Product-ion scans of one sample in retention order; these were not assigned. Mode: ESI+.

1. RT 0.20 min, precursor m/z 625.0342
strong (>30%): 622.0278 623.0301
medium (5-30%): 475.9921 477.9881 540.0054 558.0157
weak (<5%): 289.9428 331.9547 351.9610 393.9709 413.9774 415.9717 455.9878 457.9851 478.9892 541.0085

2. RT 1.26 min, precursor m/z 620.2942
strong (>30%): 477.9903 540.0062 558.0163
medium (5-30%): 269.9379 289.9424 291.9398 331.9555 333.9494 351.9626 353.9565 393.9713 413.9769 415.9718 455.9863 457.9839 475.9953 541.0077
weak (<5%): 290.9280 311.9508 329.9578 373.9651 395.9650

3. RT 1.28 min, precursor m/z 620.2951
strong (>30%): 477.9900 540.0057 558.0155
medium (5-30%): 125.9912 269.9380 289.9452 290.9278 291.9373 329.9597 331.9532 333.9500 351.9615 352.9436 353.9588 393.9716 395.9660 413.9767 415.9731 455.9880 475.9946 478.9824 541.0074

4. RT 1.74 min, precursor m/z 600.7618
strong (>30%): 154.0643 264.1002
medium (5-30%): 111.0441 120.0807 129.1012 136.0536 147.1136 158.0916 175.1199 213.0912 213.1667 215.1383 229.1171 229.1553 248.1648 261.1532 284.0881 288.1341 306.1490 448.2685 454.2330 600.7679

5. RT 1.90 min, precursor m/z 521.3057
strong (>30%): 86.0961 157.1332 169.1333 173.1282 175.1200 185.0940 185.1299 197.1285 254.1474 343.1728 385.7314 473.2792
medium (5-30%): 120.0802 136.0748 157.1013 158.0917 215.1442 229.1321 235.1076 246.1539 280.1658 284.1266

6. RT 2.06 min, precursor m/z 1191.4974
strong (>30%): 462.2668 480.2774 498.2873
medium (5-30%): 337.2520 463.2701 464.2685 478.2621 481.2787 482.2774 499.2902 500.2885 514.2818 516.2981 1013.5736 1014.5781 1031.5836 1032.5898 1111.5378 1112.5431
weak (<5%): 517.3011 1093.5338 1113.5481

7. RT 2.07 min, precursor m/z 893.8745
strong (>30%): 462.2666 480.2756
medium (5-30%): 319.2430 337.2527 338.2553 463.2691 464.2683 478.2601 481.2788 498.2870 499.2896
weak (<5%): 126.0223 208.0632 227.1437 352.1582 460.2482 479.2635 482.2791 500.2869 516.2968

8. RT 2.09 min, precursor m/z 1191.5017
strong (>30%): 462.2675 480.2768 498.2870
medium (5-30%): 337.2499 463.2697 464.2662 481.2799 499.2892 500.2869 516.2959 517.3004 1013.5748 1014.5794 1031.5870 1032.5927 1111.5411 1112.5474
weak (<5%): 482.2772 995.5695 1033.5902 1093.5333 1113.5439

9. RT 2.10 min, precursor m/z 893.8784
strong (>30%): 462.2661 463.2695 480.2764
medium (5-30%): 126.0221 337.2511 338.2553 464.2659 481.2781 498.2855 499.2904 516.2991
weak (<5%): 208.0663 209.1328 227.1424 227.1812 319.2408 465.2668 478.2603 482.2780 500.2865 517.2992

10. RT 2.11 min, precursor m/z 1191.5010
strong (>30%): 462.2667 480.2767 498.2866
medium (5-30%): 337.2524 463.2683 464.2668 481.2798 482.2765 499.2902 500.2875 516.2970 1013.5773 1014.5754 1031.5890 1032.5886 1111.5405
weak (<5%): 338.2542 478.2590 517.2983 1015.5786 1033.5833 1112.5493

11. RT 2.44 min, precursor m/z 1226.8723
strong (>30%): 355.2638 373.2747
medium (5-30%): 356.2666 374.2768 391.2839 817.5795
weak (<5%): 337.2520 357.2698 375.2798 392.2867 409.2935 818.5813

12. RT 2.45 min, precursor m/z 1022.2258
strong (>30%): 355.2635 373.2735
medium (5-30%): 337.2516 356.2667 374.2758 375.2792 391.2830
weak (<5%): 159.1165 338.2544 357.2684 392.2855 818.5822

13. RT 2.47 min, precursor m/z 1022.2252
strong (>30%): 355.2633 373.2729 374.2755
medium (5-30%): 337.2525 356.2656 391.2817 392.2878 462.2694 463.2691 480.2767 498.2905 516.2984 533.3245 536.2595
weak (<5%): 273.1920 313.2194 374.2303 375.2827 520.2677 596.2419 613.2843 817.5784

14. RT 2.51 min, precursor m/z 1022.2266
strong (>30%): 355.2638 373.2740 391.2842
medium (5-30%): 337.2527 356.2664 374.2768 392.2870
weak (<5%): 159.1175 357.2695 375.2786 393.2898 817.5786 818.5849

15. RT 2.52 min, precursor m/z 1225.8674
strong (>30%): 355.2637 373.2741 391.2842
medium (5-30%): 356.2668 371.2573 374.2766 392.2870 407.2785 817.5784
weak (<5%): 337.2520 357.2692 375.2788 389.2679 393.2885 818.5832

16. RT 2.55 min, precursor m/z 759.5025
strong (>30%): 184.0725 305.2121 355.2612 373.2708
medium (5-30%): 109.1034 147.1172 180.1057 271.2056 285.1867 287.1991 306.2191 315.1942 333.2036 337.2501 343.1655 351.2156 353.2395 356.2644 371.2571 389.2690 429.2615 466.2289

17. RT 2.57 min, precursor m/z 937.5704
strong (>30%): 355.2639 397.3100 413.3048 414.3078 415.3192
medium (5-30%): 255.2090 337.2509 353.2436 371.2585 373.2723 374.2775 389.2618 391.2834 395.2943 396.2960 398.3098 399.3261 407.2793 416.3207
weak (<5%): 149.1347 400.3268 431.3109

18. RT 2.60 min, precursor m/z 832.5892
strong (>30%): 373.2738
medium (5-30%): 355.2633 356.2662 374.2770 391.2831 426.3204
weak (<5%): 371.2584

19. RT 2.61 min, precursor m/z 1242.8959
strong (>30%): 373.2747
medium (5-30%): 355.2638 374.2777 391.2845 426.3215 427.3239 817.5804 818.5837
weak (<5%): 356.2667 375.2796 392.2874 431.2759 799.5679 800.5739 819.5854

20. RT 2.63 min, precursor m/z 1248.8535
strong (>30%): 373.2723 374.2763 431.2768 432.2798
medium (5-30%): 355.2619 356.2657 357.2717 375.2807 389.2674 391.2850 426.3212 427.3232 428.3271 429.2607 433.2837 449.2840 450.2896 817.5793 818.5821 819.5809 839.5622 840.5686

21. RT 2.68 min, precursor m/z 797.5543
strong (>30%): 353.2481 355.2626 373.2721
medium (5-30%): 95.0846 159.1183 161.1324 173.1321 175.1494 181.1225 335.2390 337.2525 354.2521 356.2686 357.2775 371.2560 372.2571 374.2769 389.2674 390.2697 391.2792
weak (<5%): 195.1368 407.2767

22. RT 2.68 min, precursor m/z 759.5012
strong (>30%): 184.0733 305.2095 355.2626 356.2653 373.2725
medium (5-30%): 159.1180 195.1358 207.1389 213.1671 223.1347 247.1741 287.1936 301.2155 306.2130 315.1934 335.2271 337.2501 353.2480 355.1912 374.2753 389.2669 431.2761

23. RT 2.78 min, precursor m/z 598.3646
strong (>30%): 180.1030
medium (5-30%): 181.1060 303.1706 304.1731
weak (<5%): 124.0756 182.1087 305.1791 345.1787 470.2602

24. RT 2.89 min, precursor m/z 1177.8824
strong (>30%): 357.2784
medium (5-30%): 339.2653 358.2822 375.2888 376.2933
weak (<5%): 215.1828 229.1940 340.2737 359.2862 371.2582

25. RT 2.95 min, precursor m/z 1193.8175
strong (>30%): 413.2667
medium (5-30%): 414.2695 431.2768 803.5417 804.5457
weak (<5%): 415.2707

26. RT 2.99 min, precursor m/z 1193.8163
strong (>30%): 413.2661
medium (5-30%): 414.2694 415.2741 803.5406
weak (<5%): 431.2762 804.5457

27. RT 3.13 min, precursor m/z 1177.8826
strong (>30%): 357.2784 358.2815
medium (5-30%): 355.2633 373.2730 375.2877 391.2831
weak (<5%): 339.2673 359.2849 374.2768 376.2935 392.2897

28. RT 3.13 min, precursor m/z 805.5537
strong (>30%): 413.2660
medium (5-30%): 357.2795 358.2807 411.2516 414.2700 415.2796 416.2868 431.2761
weak (<5%): 184.0754 355.2625 356.2647 374.2744 375.2846 391.2858 392.2873 410.3248 411.3275 412.2498 432.2787 433.2901 437.1966

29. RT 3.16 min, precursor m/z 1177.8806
strong (>30%): 357.2791
medium (5-30%): 358.2827 375.2890 391.2842 785.5894 786.5934
weak (<5%): 339.2675 359.2853 373.2754 376.2920 393.2975

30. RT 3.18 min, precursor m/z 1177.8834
strong (>30%): 357.2807 358.2834
medium (5-30%): 339.2688 375.2903 376.2928 785.5914 786.5944
weak (<5%): 359.2857 393.3000 767.5804 787.5969

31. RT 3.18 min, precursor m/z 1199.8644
strong (>30%): 415.2827
medium (5-30%): 413.2654 416.2852 433.2926 807.5729 808.5745
weak (<5%): 417.2875 434.2964

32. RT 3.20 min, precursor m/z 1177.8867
strong (>30%): 357.2808 358.2842 375.2906
medium (5-30%): 339.2693 359.2859 376.2935 767.5804 785.5928 786.5955
weak (<5%): 195.1393 340.2727 357.9013 358.2485 393.3001 768.5842 787.5978

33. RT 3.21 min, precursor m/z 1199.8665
strong (>30%): 415.2827
medium (5-30%): 416.2858 433.2928 434.2964 807.5727 808.5762
weak (<5%): 413.2661 417.2885

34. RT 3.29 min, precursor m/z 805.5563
strong (>30%): 413.2658 415.2816
medium (5-30%): 357.2787 358.2812 411.2527 414.2687 416.2847 433.2911
weak (<5%): 339.2680 355.2652 356.2651 375.2851 409.3185 410.3215 434.2945

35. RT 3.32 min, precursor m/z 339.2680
strong (>30%): 184.2072 186.2221 202.2163 321.2560 339.2677
medium (5-30%): 93.0706 117.0733 121.0956 133.0781 139.0733 147.1194 149.0957 154.0566 171.1237 173.1263 183.1686 188.0387 213.1651 215.0883 227.1804 235.1313 297.2734

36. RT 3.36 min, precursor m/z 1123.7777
strong (>30%): 339.1932
medium (5-30%): 321.1828 340.1967 413.2637 415.2810 731.4863
weak (<5%): 322.1833 341.1963 357.2049 416.2793 433.2932 732.4881

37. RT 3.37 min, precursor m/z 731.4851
strong (>30%): 321.1822 339.1929
medium (5-30%): 184.0752 322.1851 339.2490 340.1953 413.2693 415.2816
weak (<5%): 173.1323 198.0931 254.1981 335.2175 337.2327 338.1769 341.2040 357.2075 357.2695 383.2351 414.2718 416.2501 416.2839

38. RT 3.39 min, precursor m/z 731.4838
strong (>30%): 321.1831 339.1937
medium (5-30%): 184.0732 322.1844 339.2519 340.1961 341.2028 413.2632 415.2821
weak (<5%): 137.0563 221.1674 319.2370 323.1872 336.2267 337.1879 337.2311 338.2385 339.0891 357.2680 413.2198 414.2831 416.2787

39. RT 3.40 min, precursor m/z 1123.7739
strong (>30%): 339.1930
medium (5-30%): 321.1831 340.1956 413.2678 415.2793 731.4840
weak (<5%): 322.1884 339.2444 340.1542 341.1993 414.2632 416.2798 433.2929 434.2928 732.4869 733.4854

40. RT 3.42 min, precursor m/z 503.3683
strong (>30%): 503.3700
medium (5-30%): 109.1035 112.1109 132.1071 165.0830 171.1167 201.1673 225.0878 241.1289 260.1204 339.2628 372.3397 379.2303 421.1438 468.7610 485.3620 501.3577
weak (<5%): 153.0868 211.1273 363.2772 412.1950 486.3565

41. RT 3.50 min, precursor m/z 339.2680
strong (>30%): 186.2223 200.2029
medium (5-30%): 105.0320 120.0798 135.0818 143.0832 149.1358 171.1153 175.1227 175.1491 176.1149 184.2128 198.1841 201.2117 202.2144 209.1054 215.1320 217.0876 225.1655 254.0380 256.1694 280.8497

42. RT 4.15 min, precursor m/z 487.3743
strong (>30%): 487.3730
medium (5-30%): 84.0409 95.0871 116.0521 120.0133 121.1022 151.0730 159.1201 166.1260 186.1402 191.1068 205.1191 227.1240 259.1571 343.2107 348.2500 349.1871 351.2219 415.2214 421.2715 422.2151 485.3579

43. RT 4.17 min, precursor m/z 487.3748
strong (>30%): 487.3744
medium (5-30%): 79.0529 98.9867 107.0820 116.0757 147.1194 165.0937 182.1060 204.1137 234.1224 255.2042
weak (<5%): 109.0994 117.0716 147.0672 148.0799 151.0021 166.0879 177.1313 256.0766 396.1838 449.2293 467.2388

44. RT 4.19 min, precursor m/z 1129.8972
strong (>30%): 359.2946
medium (5-30%): 323.2726 341.2833 360.2982
weak (<5%): 135.1185 149.1334 163.1490 169.1233 177.1645 191.1796 195.1387 205.1961 209.1533 223.1692 231.2113 237.1849 245.2272 249.1854 263.2014 342.2870 361.3013

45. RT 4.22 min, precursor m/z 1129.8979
strong (>30%): 359.2945
medium (5-30%): 195.1388 263.2014 323.2736 341.2846 360.2980
weak (<5%): 135.1181 149.1319 163.1488 177.1640 181.1223 191.1805 205.1957 209.1551 223.1703 237.1852 245.2262 249.1850 277.2158 342.2870 361.2998 753.6002

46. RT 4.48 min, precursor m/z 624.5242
strong (>30%): 323.2560 622.0287
medium (5-30%): 324.2590 540.0054
weak (<5%): 325.2621 393.9690 477.9894 558.0162

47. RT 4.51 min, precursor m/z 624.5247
strong (>30%): 323.2560 622.0294
medium (5-30%): 324.2597 477.9873 540.0065
weak (<5%): 393.9713 415.9743 455.9880 475.9929 558.0172

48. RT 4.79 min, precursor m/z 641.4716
strong (>30%): 343.2224
medium (5-30%): 141.0932 165.0922 251.9444 322.2342 344.1776 344.2273
weak (<5%): 102.0712 131.0893 135.1050 140.0685 162.0295 247.0596 247.1660 277.2917 283.1955 313.2206 325.1551 345.3131 501.3515 507.1602 543.2629

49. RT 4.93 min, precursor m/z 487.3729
strong (>30%): 487.3701
medium (5-30%): 79.0512 106.0653 187.1138 197.0822 204.9266 233.0687 237.1143 273.2253 299.1891 321.2721 343.2164 396.1167 485.3629
weak (<5%): 91.0625 155.0718 157.9942 173.0127 181.0756 182.0658 285.0215 321.6577

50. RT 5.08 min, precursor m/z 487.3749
strong (>30%): 487.3765
medium (5-30%): 116.0178 119.0901 126.0005 135.0842 137.0913 184.0739 211.1029 227.0730 340.2957 431.2527 469.3700 470.3652 485.3404
weak (<5%): 197.0826

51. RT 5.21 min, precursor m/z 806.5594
strong (>30%): 184.0741
medium (5-30%): 104.1076 146.9822 148.0000 164.9967 223.1413 313.2755 314.1342 318.1813 351.2086 409.3266 423.3905 462.2649 601.5240 609.5276 623.5005 624.5004 625.5073 747.4977 748.4915 751.5330 806.5567

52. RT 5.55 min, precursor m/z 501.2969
strong (>30%): 501.2975
medium (5-30%): 93.0723 95.0813 105.0708 149.0921 191.0709 191.1398 197.0814 198.0930 271.1220 373.2107 483.3474
weak (<5%): 97.0987 163.1009 182.1028 184.0772 277.2314 321.2833 425.2813 477.4931 484.3292 499.3739

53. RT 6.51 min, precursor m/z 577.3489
strong (>30%): 577.3499
medium (5-30%): 133.0874 175.1546 184.0750 200.1248 221.1024 265.2718 279.1886 288.2544 297.2840 333.2389 389.3214 394.1021 518.3343 558.4481 575.5005

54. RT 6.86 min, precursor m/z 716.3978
strong (>30%): 119.0862 184.0749
medium (5-30%): 77.0386 111.0442 117.0726 120.0898 125.0002 129.0576 133.0650 139.0217 171.0173 185.0795 189.0210 199.1135 221.1012 237.1018 269.1224 285.1707 303.1826 329.1183 504.6609 700.3677

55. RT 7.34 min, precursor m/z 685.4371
strong (>30%): 685.4309
medium (5-30%): 149.1298 164.0038 175.1279 184.0758 221.1379 250.2406 252.2793 264.2708 268.2640 282.2804 300.2894 313.2278 313.2716 490.9900 496.2594 523.4892 533.6748 546.4447 608.3672 609.3850 650.4123

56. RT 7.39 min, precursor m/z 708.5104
strong (>30%): 184.0733 495.2701 607.3920
medium (5-30%): 99.0856 110.9794 175.1202 185.0738 188.1206 199.0986 224.1328 259.1834 359.2009 363.1709 439.1996 496.2706 525.3256 551.2677 551.3288 552.3287 608.3885 663.4537 664.4521

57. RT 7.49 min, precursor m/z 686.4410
strong (>30%): 686.4407
medium (5-30%): 149.1385 184.0728 264.2673 300.2961 313.2714 407.3766 523.4698
weak (<5%): 149.8593 164.0092 175.1310 189.1630 311.2436 467.7749 473.2954 486.3727 496.2865 548.5072 593.3542 610.3869 662.2742 683.7855

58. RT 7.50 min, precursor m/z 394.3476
strong (>30%): 394.3427
medium (5-30%): 88.0773 134.0970 135.0983 148.1189 252.1712 297.6792 323.2388

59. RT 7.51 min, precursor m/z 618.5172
strong (>30%): 321.2411 351.9579 477.9864 540.0012 618.5137
medium (5-30%): 137.0705 143.9940 204.9717 267.9392 285.9640 290.0091 322.2355 349.9660 354.9413 371.9652 415.9787 455.9837 475.9918 540.9930 557.8181 558.0152 602.0294

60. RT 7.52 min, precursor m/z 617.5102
strong (>30%): 321.2406 322.2496 323.2600 540.0070 617.5153
medium (5-30%): 111.0845 121.0958 132.0968 149.1312 152.1177 171.1377 195.1835 266.2523 280.3055 283.2648 292.3040 292.8981 302.2627 414.9474 477.9508 558.0309 615.4817

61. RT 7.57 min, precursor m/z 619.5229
strong (>30%): 321.2398 475.9928 477.9887 540.0089 558.0183 619.5224
medium (5-30%): 125.9960 264.2689 289.9512 291.9390 323.2546 331.9504 349.9648 351.9621 353.9533 393.9699 413.9782 414.9799 415.9805 455.9929 457.9813 617.5073

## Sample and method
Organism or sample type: Mus musculus
Mass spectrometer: impact
Material: feces
Genotype: ApoE knockout
Project: ApoE-Knockout Mice Hypoxia Antibiotics
